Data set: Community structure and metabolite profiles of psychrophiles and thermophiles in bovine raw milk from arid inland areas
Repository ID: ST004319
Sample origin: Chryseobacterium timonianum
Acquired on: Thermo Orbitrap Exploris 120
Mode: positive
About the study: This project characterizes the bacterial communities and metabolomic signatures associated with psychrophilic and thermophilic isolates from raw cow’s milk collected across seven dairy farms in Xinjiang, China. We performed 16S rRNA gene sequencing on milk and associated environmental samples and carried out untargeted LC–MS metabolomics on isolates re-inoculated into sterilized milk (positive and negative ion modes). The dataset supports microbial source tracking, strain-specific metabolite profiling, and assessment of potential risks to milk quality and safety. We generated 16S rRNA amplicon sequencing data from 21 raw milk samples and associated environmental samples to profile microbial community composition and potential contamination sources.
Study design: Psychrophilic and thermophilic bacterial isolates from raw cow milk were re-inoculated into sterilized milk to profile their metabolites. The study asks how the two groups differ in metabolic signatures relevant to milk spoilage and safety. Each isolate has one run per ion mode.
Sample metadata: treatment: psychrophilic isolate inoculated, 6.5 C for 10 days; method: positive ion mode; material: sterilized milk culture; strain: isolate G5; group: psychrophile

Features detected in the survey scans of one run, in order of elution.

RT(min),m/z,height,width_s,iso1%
6.09,227.2010,2.2e5,3,18
6.09,249.1831,1.9e5,3,-
6.09,283.2636,1.3e5,10,-
6.09,594.1594,5.9e4,22,-
6.10,330.3010,3.1e5,4,24
6.10,488.3022,4.4e4,3,-
6.10,150.0269,4.0e4,2,-
6.10,218.1543,9.3e4,2,-
6.10,702.2499,7.5e4,3,-
6.10,356.3894,6.7e4,3,-
6.10,258.2432,4.9e4,5,-
6.10,875.7148,4.5e4,3,-
6.10,685.6543,4.4e4,4,-
6.10,774.6394,4.3e4,1,-
6.11,306.2434,1.2e5,2,-
6.11,239.6649,8.5e4,1,-
6.11,121.0286,8.0e4,2,-
6.11,813.2813,5.2e4,2,-
6.11,431.3533,4.6e4,4,-
6.11,313.2378,4.3e4,4,-
6.11,763.6046,4.2e4,2,-
6.11,912.7584,3.5e4,1,-
6.11,518.4063,2.0e5,2,40
6.11,708.3967,1.4e5,18,-
6.11,449.3726,9.5e4,2,-
6.11,123.0807,8.8e4,3,-
6.11,341.1950,6.2e4,3,-
6.11,137.9877,4.1e4,2,-
6.11,284.3318,3.8e5,4,23
6.11,423.1999,2.6e5,3,-
6.11,149.0599,2.6e5,3,-
6.11,315.1909,1.9e5,3,-
6.11,418.2446,1.4e5,3,-
6.11,855.5015,5.3e4,14,-
6.11,445.1209,4.9e4,4,-
6.11,327.1471,4.3e4,1,-
6.12,337.1056,1.2e5,3,-
6.12,369.1719,9.5e4,2,-
6.12,446.2759,7.9e4,3,-
6.12,505.4262,6.8e4,1,-
6.12,730.4689,4.9e4,7,-
6.12,670.1763,3.7e4,2,-
6.12,707.3928,2.7e5,18,-
6.12,318.0989,2.5e5,2,-
6.12,368.1738,8.3e4,2,-
6.12,401.2176,7.3e4,3,-
6.12,416.3377,5.3e4,2,-
6.12,718.4493,4.9e4,12,-
6.12,603.5340,4.6e4,9,-
6.12,366.1733,4.2e4,2,-
6.13,509.2798,1.3e5,6,-
6.13,327.0087,1.1e5,3,-
6.13,194.1260,7.9e4,4,-
6.13,294.2432,5.4e4,2,-
6.13,811.6695,5.3e4,10,-
6.13,720.5488,4.9e4,17,-
6.13,850.5448,4.6e4,4,-
6.13,271.2274,4.4e4,9,-
6.13,580.5372,4.2e4,2,-
6.13,124.0395,4.1e4,10,-
6.13,337.2745,3.5e4,7,-
6.13,439.3943,6.3e4,14,-
6.13,265.2531,5.5e4,1,-
6.13,200.2014,4.4e4,4,-
6.13,441.2103,3.9e4,2,-
6.14,112.5198,7.0e4,8,-
6.14,316.2255,5.8e4,1,-
6.14,709.4007,5.3e4,4,-
6.14,328.3219,5.1e4,2,-
6.14,939.7866,4.0e4,2,-
6.14,837.6784,3.9e4,3,-
6.14,809.5888,3.7e4,2,-
6.14,199.1697,1.7e5,3,-
6.14,402.3949,1.6e5,3,-
6.14,423.3601,5.3e4,1,-
6.14,248.1705,5.0e4,10,-
6.14,333.2050,4.9e4,3,-
6.14,274.0926,4.3e4,15,-
6.14,129.1024,3.5e4,4,-
6.15,324.2516,2.9e5,2,19
6.15,331.1810,1.5e5,2,-
6.15,312.3631,1.5e5,2,-
6.15,323.2203,9.2e4,4,-
6.15,109.0225,6.2e4,4,-
6.15,679.3247,5.6e4,3,-
6.15,445.3408,5.4e4,3,-
6.15,361.2361,5.2e4,5,-
6.15,129.0661,5.0e4,6,-
6.15,277.1801,1.1e5,4,-
6.15,713.2358,8.8e4,6,-
6.15,504.2815,7.5e4,4,-
6.15,292.2255,5.0e4,2,-
6.16,293.2114,9.2e4,7,-
6.16,325.2168,6.9e4,2,-
6.16,283.2272,6.5e4,7,-
6.16,319.2263,5.6e4,2,-
6.16,532.3135,4.4e4,1,-
6.16,509.2364,1.2e5,4,-
6.16,600.4689,5.0e4,4,-
6.16,912.5614,4.7e4,8,-
6.16,144.0658,4.4e4,4,-
6.17,155.9750,6.2e4,4,-
6.17,126.0551,4.8e4,3,-
6.17,320.2567,7.2e4,2,-
6.17,311.2222,6.1e4,8,-
6.17,331.3042,5.3e4,4,-
6.17,143.0340,5.2e4,2,-
6.17,280.0972,5.0e4,14,-
6.17,367.2468,4.8e4,5,-
6.17,263.2374,4.4e4,8,-
6.17,426.3433,3.8e4,2,-
6.18,350.3423,2.6e5,4,16
6.18,938.7828,7.0e4,10,-
6.18,390.2987,6.2e4,5,-
6.18,270.2433,5.7e4,13,-
6.18,304.2854,4.1e4,4,-
6.18,595.1576,3.6e4,4,-
6.18,299.0623,1.2e5,3,-
6.18,860.4689,1.0e5,2,47
6.18,335.2203,9.9e4,8,-
6.18,838.4869,7.7e4,2,-
6.18,281.2480,7.0e4,16,-
6.18,225.0610,5.9e4,2,-
6.18,201.1641,5.8e4,4,-
6.18,889.6915,4.4e4,5,-
6.18,339.2902,3.5e4,2,-
6.19,326.3787,2.4e5,3,25
6.19,368.3530,1.9e5,3,-
6.19,299.2587,1.2e5,8,-
6.19,224.0633,1.0e5,2,-
6.19,334.2749,9.2e4,6,-
6.19,237.1853,7.7e4,9,-
6.19,785.5889,6.2e4,14,-
6.19,104.1071,5.9e4,6,-
6.19,584.4739,5.2e4,2,-
6.19,593.6797,5.1e4,6,-
6.19,321.2415,4.5e4,3,-
6.19,666.4677,4.2e4,1,-
6.19,236.1842,3.9e4,3,-
6.19,817.7045,5.0e4,4,-
6.19,762.2196,3.8e4,3,-
6.20,718.4493,5.4e4,4,-
6.20,342.3739,7.3e4,13,-
6.20,614.1820,6.3e4,5,-
6.20,186.1856,5.9e4,2,-
6.20,383.3671,5.7e4,7,-
6.20,478.2934,4.8e4,3,-
6.20,143.0817,4.4e4,3,-
6.20,101.0625,3.6e4,6,-
6.21,118.0864,3.7e5,3,-
6.21,242.1002,1.1e5,2,-
6.21,298.3112,9.4e4,9,-
6.21,706.4964,6.6e4,1,-
6.21,685.6543,6.0e4,7,-
6.21,231.1245,5.6e4,2,-
6.21,226.9520,5.1e4,4,-
6.21,918.5839,4.8e4,9,-
6.21,298.3474,1.2e5,5,-
6.21,380.3522,1.1e5,3,-
6.21,878.7012,6.7e4,11,-
6.21,359.2414,6.3e4,4,-
6.21,401.3460,5.1e4,12,-
6.21,383.2048,4.6e4,15,-
6.22,824.6558,1.0e5,2,-
6.22,354.3376,7.4e4,7,-
6.22,381.3539,6.6e4,3,-
6.22,764.5216,6.2e4,5,-
6.22,954.5452,5.7e4,11,-
6.22,150.0269,5.7e4,7,-
6.22,748.6221,5.5e4,4,-
6.22,205.1590,8.3e4,2,-
6.22,418.3362,5.7e4,2,-
6.22,429.3735,5.6e4,35,-
6.22,242.2848,4.4e4,2,-
6.23,424.3774,1.0e5,3,-
6.23,309.3271,1.0e5,3,-
6.23,457.2055,9.4e4,4,-
6.23,720.5489,7.6e4,2,-
6.23,677.5019,7.2e4,17,-
6.23,580.5370,6.8e4,5,-
6.23,407.8481,1.5e5,20,-
6.23,277.2167,1.3e5,5,-
6.23,833.5188,1.0e5,26,-
6.23,345.1313,9.4e4,4,-
6.23,772.5854,9.2e4,8,-
6.23,296.2588,8.9e4,4,-
6.23,233.1393,8.1e4,2,-
6.23,722.4813,7.7e4,10,-
6.23,556.4431,7.2e4,17,-
6.23,468.3900,7.1e4,7,-
6.23,687.4966,6.6e4,14,-
6.23,202.1806,6.0e4,10,-
6.23,189.0914,6.0e4,12,-
6.24,125.0904,2.8e5,27,-
6.24,526.4108,9.4e4,2,-
6.24,127.0755,9.4e4,3,-
6.24,257.2115,8.7e4,2,-
6.24,701.6488,7.1e4,5,-
6.24,167.1069,6.8e4,3,-
6.24,364.1576,2.3e5,3,-
6.24,293.1365,1.7e5,2,-
6.24,181.1226,1.5e5,4,-
6.24,149.1327,1.0e5,3,-
6.24,123.1170,9.1e4,3,-
6.24,274.1657,7.6e4,1,-
6.24,191.1798,7.4e4,8,-
6.24,875.7136,6.4e4,6,-
6.24,121.1013,6.1e4,2,-
6.24,474.3230,6.0e4,6,-
6.24,341.3056,5.7e4,4,-
6.24,933.5676,5.4e4,8,-
6.25,347.2197,3.0e5,3,28
6.25,167.1433,2.6e5,3,-
6.25,532.3558,2.5e5,29,-
6.25,366.1581,2.0e5,2,-
6.25,205.1955,1.9e5,3,-
6.25,223.2061,1.9e5,3,-
6.25,105.0336,1.7e5,3,-
6.25,367.1558,1.6e5,3,-
6.25,114.0663,1.1e5,33,-
6.25,368.1538,8.7e4,2,-
6.25,159.9694,6.1e4,6,-
6.25,392.2879,6.1e4,3,-
6.25,315.1960,5.9e4,5,-
6.25,445.1207,5.1e4,4,-
6.25,325.2380,3.1e5,2,-
6.25,307.2278,2.3e5,2,-
6.25,215.1798,1.8e5,3,-
6.25,405.1609,1.7e5,3,-
6.25,111.1170,1.5e5,3,-
6.25,109.1013,1.4e5,3,-
6.25,504.3244,7.9e4,24,-
6.25,195.1383,7.4e4,4,-
6.25,763.6044,7.3e4,9,-
6.25,133.1014,6.1e4,2,-
6.25,657.6226,5.4e4,3,-
6.26,953.6411,2.1e5,3,73
6.26,127.1119,1.8e5,2,-
6.26,351.3012,1.1e5,3,-
6.26,203.0957,9.9e4,3,-
6.26,387.2728,8.0e4,4,-
6.26,405.2641,6.4e4,11,-
6.26,389.2333,6.4e4,11,-
6.26,666.4682,6.0e4,2,-
6.26,209.1539,3.2e5,4,-
6.26,433.3295,2.6e5,3,54
6.26,328.2255,2.2e5,2,-
6.26,386.2100,1.4e5,3,-
6.26,487.2983,1.3e5,30,-
6.26,329.2289,8.4e4,2,-
6.26,817.6516,8.3e4,10,-
6.26,430.3897,8.2e4,2,-
6.26,789.6740,8.0e4,10,-
6.26,344.3162,7.4e4,5,-
6.26,221.9945,6.9e4,2,-
6.26,649.4809,6.3e4,17,-
6.26,895.7311,6.2e4,3,-
6.27,392.3414,1.8e5,23,68
6.27,662.5039,5.9e4,7,-
6.27,600.4694,6.3e4,4,-
6.27,112.0206,6.2e4,3,-
6.27,757.5579,6.0e4,16,-
6.28,354.2854,3.1e5,4,23
6.28,359.2416,1.2e5,5,-
6.28,694.5296,8.3e4,24,-
6.28,324.2513,7.3e4,4,-
6.28,125.0842,5.8e4,18,-
6.28,385.3336,2.0e5,18,58
6.28,772.5850,7.2e4,3,-
6.28,774.6404,6.6e4,3,-
6.28,183.0806,6.0e4,3,-
6.28,540.4482,5.9e4,2,-
6.28,496.4213,5.4e4,15,-
6.28,280.0967,5.2e4,3,-
6.29,113.0962,2.9e5,2,-
6.29,386.3640,2.0e5,3,-
6.29,115.0755,1.9e5,3,-
6.29,129.0912,1.1e5,3,-
6.29,178.9910,1.0e5,58,-
6.29,179.1070,9.0e4,3,-
6.29,824.6546,8.0e4,7,-
6.29,549.4885,6.6e4,3,-
6.29,509.5859,6.4e4,5,-
6.29,383.2044,6.3e4,5,-
6.29,589.5200,5.8e4,6,-
6.29,327.0087,5.3e4,2,-
6.29,320.2569,1.5e5,4,-
6.29,670.1773,7.4e4,4,-
6.29,111.0806,6.6e4,2,-
6.29,340.3933,6.6e4,3,-
6.29,771.5162,6.1e4,2,-
6.29,523.4737,5.5e4,3,-
6.30,280.2642,3.0e5,4,19
6.30,440.3181,1.4e5,2,-
6.30,449.0983,1.0e5,9,-
6.30,123.9645,9.4e4,11,-
6.30,878.7017,7.1e4,3,-
6.30,780.5513,6.7e4,4,-
6.30,850.5448,6.4e4,3,-
6.30,708.4710,6.3e4,2,-
6.30,311.1670,4.5e4,2,-
6.30,533.3604,1.2e5,12,-
6.30,414.3220,1.0e5,2,-
6.30,418.3361,9.4e4,2,-
6.31,391.2458,2.9e5,3,27
6.31,369.2642,1.1e5,3,-
6.31,383.3678,9.7e4,5,-
6.31,127.0391,8.7e4,4,-
6.31,889.5186,7.2e4,2,-
6.31,677.4995,6.8e4,4,-
6.31,673.5190,6.1e4,3,-
6.31,429.0897,3.6e5,14,43
6.31,197.1539,1.8e5,3,-
6.31,351.2535,1.5e5,3,-
6.31,263.2372,8.3e4,9,-
6.31,670.6361,7.6e4,4,-
6.31,407.3323,6.1e4,5,-
6.31,425.3794,5.9e4,3,-
6.31,587.5044,5.7e4,5,-
6.31,706.5362,5.6e4,3,-
6.31,429.3184,4.8e4,3,-
6.32,340.2852,1.4e5,4,-
6.32,382.3683,1.1e5,3,-
6.32,553.5111,9.3e4,9,-
6.32,785.5890,7.1e4,5,-
6.32,445.3682,6.8e4,7,-
6.32,314.3064,6.7e4,3,-
6.32,789.6732,6.2e4,3,-
6.32,385.3488,9.8e4,23,-
6.32,594.1594,9.6e4,12,-
6.32,373.3516,9.3e4,1,-
6.32,198.1856,7.9e4,8,-
6.32,310.1141,6.8e4,6,-
6.32,172.9565,6.5e4,2,-
6.32,113.0168,6.5e4,2,-
6.33,273.2546,8.0e4,2,-
6.33,337.2755,6.5e4,3,-
6.33,454.2940,6.0e4,4,-
6.33,419.2556,5.8e4,2,-
6.33,229.1434,8.9e4,1,-
6.33,949.5705,6.0e4,2,-
6.34,394.4045,3.6e5,2,38
6.34,271.3195,2.8e5,4,-
6.34,237.2217,1.7e5,4,-
6.34,219.1747,9.0e4,6,-
6.34,390.2987,8.7e4,10,-
6.34,219.2112,8.2e4,2,-
6.34,398.3867,7.7e4,14,-
6.34,341.3056,5.0e4,2,-
6.34,292.1989,1.4e5,2,-
6.34,713.2362,1.1e5,7,-
6.34,226.2171,9.6e4,7,-
6.34,808.5848,9.0e4,13,-
6.34,109.1013,7.7e4,3,-
6.34,429.3733,6.9e4,10,-
6.34,815.6410,6.6e4,6,-
6.34,323.2214,6.3e4,3,-
6.34,145.0498,5.7e4,2,-
6.35,430.3898,1.9e5,3,-
6.35,529.4626,1.1e5,25,-
6.35,306.2801,8.8e4,2,-
6.35,764.5225,8.5e4,2,-
6.35,222.1127,6.8e4,3,-
6.35,392.8433,1.0e5,3,-
6.35,649.4810,7.1e4,2,-
6.35,438.3440,5.9e4,3,-
6.36,398.3409,3.3e5,41,-
6.36,720.5480,8.8e4,6,-
6.36,401.3466,8.3e4,3,-
6.36,670.1768,7.9e4,2,-
6.36,392.2881,7.5e4,3,-
6.36,595.1574,7.1e4,4,-
6.36,811.6708,6.8e4,2,-
6.36,253.2164,5.8e4,4,-
6.36,690.1606,5.3e4,4,-
6.36,191.1435,1.2e5,5,-
6.36,296.3313,9.8e4,4,-
6.36,749.6236,7.4e4,3,-
6.37,407.3471,2.1e5,33,-
6.37,303.3051,1.6e5,12,-
6.37,408.3529,1.1e5,22,-
6.37,741.1952,8.3e4,7,-
6.37,817.6513,8.2e4,4,-
6.37,258.2793,7.9e4,8,-
6.37,283.2275,6.2e4,6,-
6.37,229.1997,5.8e4,2,-
6.37,374.3434,5.2e4,2,-
6.37,183.0807,5.2e4,2,-
6.37,437.3742,2.9e5,3,-
6.37,675.6772,1.8e5,8,-
6.37,748.6220,9.4e4,8,-
6.37,685.6533,8.6e4,3,-
6.37,191.1798,7.3e4,3,-
6.37,127.0392,7.1e4,3,-
6.38,438.3783,1.6e5,4,-
6.38,468.3125,9.9e4,2,-
6.38,454.4266,9.8e4,1,-
6.38,212.2013,9.1e4,7,-
6.38,299.0624,6.7e4,2,-
6.38,150.0268,6.0e4,2,-
